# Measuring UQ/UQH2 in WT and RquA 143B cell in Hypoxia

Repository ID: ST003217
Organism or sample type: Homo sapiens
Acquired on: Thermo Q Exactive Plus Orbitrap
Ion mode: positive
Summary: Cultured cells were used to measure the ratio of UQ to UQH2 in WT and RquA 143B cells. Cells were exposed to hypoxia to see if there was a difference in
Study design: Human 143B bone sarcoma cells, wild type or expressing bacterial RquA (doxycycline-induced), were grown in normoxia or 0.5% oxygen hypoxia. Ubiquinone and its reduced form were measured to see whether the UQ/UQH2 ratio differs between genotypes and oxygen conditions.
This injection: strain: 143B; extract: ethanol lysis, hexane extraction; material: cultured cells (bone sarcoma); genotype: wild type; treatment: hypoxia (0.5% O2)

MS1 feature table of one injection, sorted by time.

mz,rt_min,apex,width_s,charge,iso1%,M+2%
708.549,1.34,5.1e4,7,-,-,-
880.593,1.34,4.2e4,5,-,-,-
791.625,1.35,7.2e4,1,-,-,-
833.583,1.36,4.1e4,2,-,-,-
664.445,1.36,1.4e5,5,-,-,-
850.469,1.36,7.2e4,4,-,-,-
860.482,1.36,7.4e4,8,-,-,-
781.051,1.36,4.5e4,3,-,-,-
828.544,1.36,3.9e4,1,-,-,-
717.567,1.36,7.3e4,8,-,-,-
868.482,1.36,4.2e4,7,-,-,-
831.564,1.36,4.1e4,7,-,-,-
888.537,1.37,4.9e4,3,-,-,-
601.521,1.37,1.2e5,1,-,-,-
701.414,1.37,7.9e4,1,-,-,-
625.395,1.37,6.4e4,1,-,-,-
802.610,1.38,5.4e4,2,-,-,-
805.555,1.38,4.5e4,5,-,-,-
851.493,1.38,3.9e4,13,-,-,-
664.459,1.38,1.0e5,3,-,-,-
845.518,1.38,4.0e4,2,-,-,-
747.330,1.38,4.1e4,4,-,-,-
760.360,1.38,1.4e5,4,-,-,-
864.666,1.38,7.1e4,5,-,-,-
819.609,1.38,7.1e4,9,-,-,-
860.627,1.38,5.1e4,1,-,-,-
768.326,1.38,4.4e4,1,-,-,-
650.441,1.39,7.5e4,7,1,43,-
765.591,1.39,7.8e4,2,-,-,-
862.654,1.39,7.1e4,4,-,-,-
887.563,1.39,6.4e4,11,-,-,-
720.856,1.39,4.2e4,5,-,-,-
781.054,1.40,4.5e4,7,-,-,-
746.326,1.40,9.1e4,10,-,-,-
760.057,1.40,4.5e4,5,-,-,-
858.458,1.40,3.9e4,4,-,-,-
746.385,1.41,8.0e4,7,-,-,-
825.650,1.41,5.3e4,6,-,-,-
886.527,1.41,3.9e4,5,-,-,-
802.613,1.41,7.7e4,2,-,-,-
672.529,1.41,7.5e4,3,1,39,-
761.477,1.41,8.7e4,1,-,-,-
862.631,1.41,5.0e4,1,-,-,-
720.327,1.42,4.3e4,9,-,-,-
844.511,1.42,5.1e4,1,-,-,-
802.663,1.42,4.7e4,2,-,-,-
861.508,1.43,4.4e4,13,-,-,-
831.567,1.43,3.8e4,3,-,-,-
662.516,1.43,4.6e4,11,-,-,-
664.441,1.44,1.1e5,1,1,22,-
680.493,1.44,6.3e4,6,-,-,-
844.503,1.44,5.9e4,1,-,-,-
849.658,1.44,4.5e4,6,-,-,-
860.486,1.44,7.5e4,12,-,-,-
830.576,1.44,7.0e4,6,-,-,-
852.499,1.44,5.3e4,5,-,-,-
862.653,1.45,7.4e4,9,-,-,-
856.579,1.45,5.0e4,2,-,-,-
828.532,1.45,4.1e4,3,-,-,-
761.475,1.45,8.4e4,1,-,-,-
852.481,1.45,5.3e4,2,-,-,-
780.051,1.45,3.9e4,12,-,-,-
844.523,1.45,7.0e4,3,-,-,-
664.541,1.45,5.6e4,4,-,-,-
842.711,1.45,4.0e4,1,-,-,-
791.637,1.46,6.0e4,2,-,-,-
618.423,1.46,4.5e4,2,1,42,-
826.620,1.46,4.1e4,1,-,-,-
802.663,1.46,4.9e4,2,-,-,-
747.330,1.46,4.4e4,3,-,-,-
850.468,1.47,5.9e4,3,-,-,-
708.550,1.47,4.8e4,8,-,-,-
760.876,1.48,8.7e4,1,1,49,-
664.536,1.48,6.0e4,1,-,-,-
747.890,1.48,3.9e4,1,-,-,-
761.042,1.48,3.8e4,9,-,-,-
888.546,1.48,3.8e4,4,-,-,-
615.626,1.48,1.1e5,6,1,28,-
987.595,1.48,6.2e4,2,-,-,-
856.598,1.48,5.1e4,1,-,-,-
647.458,1.49,8.9e4,2,1,55,-
631.624,1.49,1.0e5,1,-,-,-
986.601,1.50,1.1e5,2,-,-,-
664.440,1.50,1.1e5,1,1,25,-
802.609,1.50,5.2e4,2,-,-,-
746.384,1.50,6.7e4,1,1,39,-
791.639,1.50,5.8e4,2,-,-,-
805.554,1.50,4.7e4,4,-,-,-
844.519,1.51,5.1e4,2,-,-,-
664.540,1.51,5.4e4,3,1,59,-
761.481,1.51,9.6e4,1,-,-,-
825.670,1.51,5.8e4,1,-,-,-
828.539,1.51,4.5e4,6,-,-,-
747.330,1.51,3.9e4,1,-,-,-
830.562,1.52,6.9e4,1,1,51,-
802.597,1.52,5.3e4,1,-,-,-
846.516,1.53,6.8e4,7,-,-,-
717.568,1.53,4.9e4,2,-,-,-
856.579,1.53,4.4e4,6,-,-,-
852.496,1.53,4.9e4,7,-,-,-
826.628,1.53,4.1e4,2,-,-,-
844.533,1.53,5.0e4,1,-,-,-
746.378,1.53,4.7e4,2,-,-,-
728.554,1.53,7.7e4,16,-,-,-
802.667,1.53,5.5e4,1,-,-,-
833.587,1.53,5.1e4,3,-,-,-
784.038,1.53,4.1e4,3,-,-,-
850.464,1.54,5.2e4,1,-,-,-
791.630,1.54,7.1e4,4,-,-,-
841.722,1.55,1.0e5,47,-,-,-
887.564,1.55,6.2e4,8,-,-,-
830.576,1.55,5.8e4,3,-,-,-
760.058,1.55,3.8e4,9,-,-,-
737.581,1.55,1.5e5,90,-,-,-
746.327,1.55,8.4e4,3,-,-,-
664.454,1.55,1.0e5,5,-,-,-
724.511,1.55,6.6e4,1,-,-,-
647.455,1.55,7.1e4,1,-,-,-
765.588,1.55,6.4e4,1,-,-,-
791.640,1.55,5.8e4,2,-,-,-
844.529,1.55,5.0e4,2,1,83,-
720.855,1.56,4.7e4,6,-,-,-
761.876,1.56,4.3e4,3,-,-,-
842.715,1.57,5.9e4,31,-,-,-
665.532,1.57,3.9e4,0,-,-,-
746.386,1.57,7.4e4,1,-,-,-
717.563,1.57,5.1e4,10,-,-,-
846.526,1.57,4.7e4,1,-,-,-
828.547,1.57,5.1e4,1,-,-,-
804.557,1.57,4.5e4,3,-,-,-
888.557,1.57,3.7e4,1,-,-,-
846.511,1.58,5.5e4,1,-,-,-
720.855,1.58,4.8e4,2,-,-,-
781.054,1.58,4.0e4,1,-,-,-
761.359,1.58,4.7e4,1,-,-,-
708.551,1.58,5.2e4,17,-,-,-
761.042,1.58,3.8e4,2,-,-,-
747.330,1.58,4.2e4,6,-,-,-
856.595,1.59,5.6e4,2,-,-,-
657.238,1.59,7.5e4,7,1,34,-
802.663,1.59,6.3e4,2,-,-,-
861.501,1.59,3.8e4,4,-,-,-
761.478,1.59,1.1e5,2,-,-,-
662.513,1.59,4.4e4,13,-,-,-
601.522,1.60,1.0e5,0,-,-,-
633.638,1.60,6.9e4,1,-,-,-
860.507,1.60,5.2e4,3,-,-,-
804.565,1.60,4.7e4,4,-,-,-
830.566,1.61,4.9e4,3,-,-,-
791.644,1.61,5.0e4,1,-,-,-
856.583,1.61,4.7e4,3,-,-,-
746.326,1.62,8.5e4,5,-,-,-
746.384,1.62,6.5e4,1,-,-,-
720.327,1.62,4.7e4,9,-,-,-
786.485,1.63,4.3e4,1,-,-,-
828.544,1.63,4.1e4,2,-,-,-
802.596,1.63,4.8e4,1,-,-,-
765.574,1.64,6.3e4,3,-,-,-
825.667,1.64,6.3e4,2,-,-,-
760.876,1.64,1.1e5,12,-,-,-
747.888,1.64,3.7e4,3,-,-,-
791.629,1.65,6.5e4,3,-,-,-
611.600,1.65,4.2e4,1,-,-,-
860.504,1.65,4.8e4,1,-,-,-
842.727,1.65,4.9e4,2,-,-,-
664.531,1.66,1.1e5,7,1,53,-
802.680,1.66,5.9e4,2,-,-,-
765.590,1.66,4.9e4,2,-,-,-
826.626,1.66,3.8e4,1,-,-,-
825.654,1.67,5.8e4,2,-,-,-
849.657,1.67,5.6e4,17,-,-,-
746.326,1.67,8.6e4,2,-,-,-
636.494,1.67,5.9e4,13,-,-,-
791.640,1.67,5.3e4,2,-,-,-
830.564,1.67,4.0e4,3,-,-,-
678.901,1.68,3.9e4,5,-,-,-
746.380,1.68,6.4e4,1,-,-,-
728.546,1.68,5.1e4,1,-,-,-
686.538,1.68,4.8e4,5,1,38,-
825.668,1.68,5.5e4,1,-,-,-
647.457,1.69,6.7e4,2,-,-,-
717.568,1.69,3.9e4,1,-,-,-
802.661,1.69,5.2e4,1,-,-,-
760.360,1.70,1.5e5,14,-,-,-
746.325,1.70,8.2e4,1,1,53,-
765.595,1.70,5.9e4,1,-,-,-
664.529,1.70,1.2e5,2,-,-,-
724.516,1.70,7.5e4,11,-,-,-
616.628,1.70,4.1e4,3,-,-,-
611.602,1.70,3.8e4,1,-,-,-
705.582,1.70,9.7e4,2,-,-,-
842.714,1.70,5.2e4,7,-,-,-
821.631,1.71,1.7e5,110,-,-,-
720.855,1.71,4.4e4,16,-,-,-
830.563,1.71,4.0e4,2,-,-,-
750.530,1.71,1.4e5,5,-,-,-
848.669,1.71,9.3e4,33,-,-,-
819.603,1.71,7.4e4,9,-,-,-
665.532,1.71,6.7e4,1,-,-,-
828.551,1.71,3.9e4,2,-,-,-
791.623,1.71,6.3e4,2,-,-,-
802.609,1.71,5.9e4,3,-,-,-
826.632,1.71,4.3e4,3,-,-,-
760.875,1.71,9.7e4,1,1,48,-
728.547,1.71,5.6e4,3,1,63,-
717.560,1.71,4.1e4,1,-,-,-
905.592,1.72,4.5e4,21,-,-,-
746.325,1.72,8.9e4,6,-,-,-
630.618,1.73,4.2e4,0,-,-,-
802.610,1.73,5.8e4,1,-,-,-
747.887,1.73,3.8e4,4,-,-,-
728.558,1.74,7.4e4,3,-,-,-
751.548,1.74,7.7e4,17,-,-,-
880.594,1.74,3.8e4,3,-,-,-
786.484,1.74,5.9e4,5,-,-,-
701.408,1.74,1.7e5,1,-,-,-
856.582,1.75,4.3e4,8,-,-,-
616.627,1.75,4.3e4,1,-,-,-
802.666,1.75,6.1e4,2,-,-,-
825.653,1.75,5.7e4,2,-,-,-
664.546,1.76,1.2e5,1,-,-,-
765.577,1.76,5.0e4,1,-,-,-
717.561,1.76,4.2e4,2,-,-,-
611.607,1.76,4.8e4,0,-,-,-
647.452,1.76,7.1e4,1,-,-,-
642.518,1.76,6.0e4,3,-,-,-
664.530,1.77,1.3e5,1,-,-,-
760.876,1.77,1.0e5,6,-,-,-
844.621,1.77,5.5e4,2,-,-,-
826.634,1.77,3.8e4,4,-,-,-
885.546,1.77,3.8e4,5,-,-,-
630.629,1.77,1.0e5,7,-,-,-
705.581,1.77,9.4e4,1,-,-,-
802.611,1.77,5.7e4,1,-,-,-
728.553,1.77,6.0e4,10,-,-,-
906.600,1.78,5.2e4,16,-,-,-
860.622,1.78,4.2e4,9,-,-,-
761.216,1.78,3.9e4,6,-,-,-
738.547,1.78,5.0e4,8,-,-,-
664.545,1.78,1.5e5,3,-,-,-
791.625,1.78,7.8e4,3,-,-,-
665.532,1.78,7.0e4,3,-,-,-
844.617,1.78,6.2e4,2,1,53,-
825.669,1.78,5.8e4,3,-,-,-
682.568,1.78,9.1e4,3,1,50,-
863.635,1.78,7.7e4,4,-,-,-
825.652,1.78,5.8e4,2,-,-,-
880.593,1.78,4.0e4,3,-,-,-
701.573,1.79,4.2e4,4,-,-,-
761.876,1.79,4.5e4,4,-,-,-
842.718,1.79,5.7e4,9,-,-,-
887.563,1.79,6.6e4,11,-,-,-
862.637,1.80,1.5e5,6,-,-,-
700.579,1.80,1.0e5,4,-,-,-
629.544,1.80,1.0e5,9,-,-,-
746.380,1.80,4.0e4,2,-,-,-
860.628,1.80,4.7e4,2,-,-,-
876.562,1.81,4.6e4,6,-,-,-
717.565,1.81,4.0e4,3,-,-,-
850.549,1.81,7.9e4,2,-,-,-
746.889,1.81,6.8e4,2,-,-,-
825.670,1.82,4.6e4,1,-,-,-
860.511,1.82,3.9e4,3,-,-,-
664.447,1.83,8.2e4,3,-,-,-
849.670,1.83,4.8e4,1,-,-,-
975.849,1.83,4.1e4,2,-,-,-
648.460,1.83,4.1e4,5,-,-,-
601.521,1.84,8.2e4,1,-,-,-
765.576,1.84,4.4e4,1,-,-,-
738.557,1.84,4.0e4,2,-,-,-
765.589,1.85,4.8e4,1,-,-,-
989.819,1.85,7.2e4,3,1,70,-
825.660,1.85,5.9e4,1,-,-,-
750.551,1.85,1.0e5,3,-,-,-
786.482,1.85,4.0e4,1,-,-,-
647.460,1.86,7.3e4,3,-,-,-
685.435,1.86,4.0e4,3,-,-,-
804.568,1.86,3.9e4,2,-,-,-
750.529,1.86,9.8e4,1,-,-,-
802.606,1.86,6.1e4,2,-,-,-
724.514,1.87,6.2e4,3,-,-,-
746.326,1.87,9.1e4,9,-,-,-
665.542,1.87,6.4e4,6,-,-,-
717.566,1.87,4.2e4,1,-,-,-
902.560,1.87,4.1e4,2,-,-,-
761.484,1.87,1.3e5,1,-,-,-
741.531,1.87,5.9e4,2,-,-,-
786.483,1.87,4.5e4,1,-,-,-
791.627,1.88,7.3e4,6,-,-,-
760.301,1.88,1.5e5,62,-,-,-
720.327,1.88,4.1e4,2,-,-,-
664.445,1.89,7.0e4,2,-,-,-
887.559,1.89,5.3e4,5,-,-,-
849.658,1.89,5.3e4,9,-,-,-
750.530,1.89,1.0e5,1,-,-,-
825.669,1.89,6.6e4,5,-,-,-
802.663,1.89,6.2e4,2,-,-,-
765.592,1.89,6.7e4,1,-,-,-
830.565,1.89,4.4e4,5,-,-,-
860.622,1.90,4.3e4,2,-,-,-
761.877,1.90,4.7e4,2,-,-,-
746.247,1.90,4.1e4,3,-,-,-
846.523,1.90,4.2e4,1,-,-,-
802.680,1.91,5.8e4,1,-,-,-
760.360,1.92,1.7e5,22,1,45,-
746.386,1.92,8.0e4,3,1,46,-
708.553,1.92,4.7e4,5,-,-,-
631.623,1.92,1.2e5,0,-,-,-
664.446,1.92,1.1e5,3,-,-,-
628.535,1.92,7.7e4,1,-,-,-
887.555,1.92,5.5e4,14,-,-,-
862.626,1.92,5.4e4,1,-,-,-
720.327,1.92,4.1e4,2,-,-,-
738.547,1.92,5.1e4,1,-,-,-
750.553,1.93,1.1e5,2,-,-,-
791.625,1.93,8.8e4,8,-,-,-
738.560,1.93,3.8e4,1,-,-,-
647.459,1.93,8.6e4,2,-,-,-
685.439,1.93,7.9e4,1,-,-,-
741.534,1.93,6.6e4,5,-,-,-
761.876,1.93,4.6e4,2,-,-,-
720.855,1.93,3.9e4,5,-,-,-
791.552,1.94,9.4e4,5,-,-,-
861.503,1.94,3.8e4,3,-,-,-
611.609,1.94,4.4e4,1,-,-,-
850.496,1.94,4.0e4,1,1,60,-
856.579,1.94,3.8e4,1,-,-,-
846.525,1.94,4.6e4,2,-,-,-
750.529,1.94,9.4e4,1,-,-,-
802.677,1.94,6.0e4,1,-,-,-
636.499,1.94,4.7e4,17,-,-,-
628.529,1.95,7.3e4,1,-,-,-
862.652,1.95,6.7e4,1,-,-,-
860.508,1.95,5.6e4,1,-,-,-
673.531,1.95,7.3e4,12,1,59,-
750.553,1.95,1.0e5,1,-,-,-
746.388,1.95,6.6e4,1,-,-,-
720.327,1.95,4.7e4,15,-,-,-
728.551,1.95,5.8e4,3,-,-,-
628.537,1.96,7.2e4,1,-,-,-
724.513,1.96,7.0e4,4,-,-,-
738.556,1.96,4.5e4,3,-,-,-
861.515,1.96,4.2e4,1,-,-,-
747.330,1.96,4.3e4,9,-,-,-
842.715,1.96,5.0e4,3,-,-,-
835.612,1.96,7.4e4,4,-,-,-
760.876,1.96,1.1e5,3,-,-,-
825.667,1.96,6.6e4,5,-,-,-
876.550,1.96,4.3e4,3,-,-,-
786.483,1.97,4.3e4,1,-,-,-
750.532,1.97,1.0e5,1,-,-,-
765.585,1.97,6.9e4,2,-,-,-
628.532,1.98,7.2e4,3,-,-,-
804.553,1.98,4.7e4,1,-,-,-
610.591,1.99,9.5e4,1,-,-,-
630.629,1.99,9.0e4,2,-,-,-
802.610,1.99,5.3e4,1,-,-,-
765.592,1.99,7.0e4,3,-,-,-
751.557,1.99,5.3e4,1,-,-,-
849.666,1.99,4.3e4,1,-,-,-
817.566,1.99,4.1e4,19,-,-,-
741.529,1.99,5.6e4,1,-,-,-
860.629,2.00,3.9e4,1,-,-,-
746.387,2.00,6.3e4,1,-,-,-
760.217,2.00,6.6e4,88,-,-,-
786.482,2.01,4.8e4,5,-,-,-
860.508,2.01,6.7e4,9,-,-,-
826.637,2.01,4.0e4,2,-,-,-
850.511,2.01,4.0e4,2,-,-,-
781.054,2.01,3.9e4,10,-,-,-
772.072,2.02,4.1e4,8,-,-,-
724.514,2.02,7.0e4,4,-,-,-
888.532,2.02,4.3e4,1,-,-,-
630.625,2.02,1.0e5,4,-,-,-
628.536,2.02,6.4e4,1,-,-,-
765.069,2.03,4.2e4,4,-,-,-
802.608,2.03,6.3e4,1,-,-,-
819.601,2.03,5.6e4,2,-,-,-
741.541,2.03,5.1e4,2,-,-,-
746.387,2.04,7.1e4,2,-,-,-
747.330,2.04,4.3e4,10,-,-,-
738.556,2.04,4.3e4,3,-,-,-
805.558,2.04,4.2e4,7,-,-,-
828.554,2.04,9.5e4,11,-,-,-
786.300,2.04,4.5e4,5,-,-,-
628.531,2.04,7.4e4,7,-,-,-
791.622,2.05,7.9e4,2,-,-,-
751.552,2.05,8.2e4,5,-,-,-
664.542,2.05,1.8e5,12,-,-,-
724.526,2.05,5.5e4,2,-,-,-
849.653,2.05,4.3e4,1,-,-,-
750.532,2.05,1.0e5,1,-,-,-
761.302,2.05,7.6e4,80,-,-,-
647.459,2.05,6.9e4,1,-,-,-
819.612,2.05,6.6e4,4,-,-,-
844.527,2.05,5.6e4,3,-,-,-
829.557,2.05,5.5e4,13,-,-,-
882.599,2.05,4.1e4,10,-,-,-
780.054,2.05,4.9e4,3,-,-,-
850.503,2.05,4.1e4,2,-,-,-
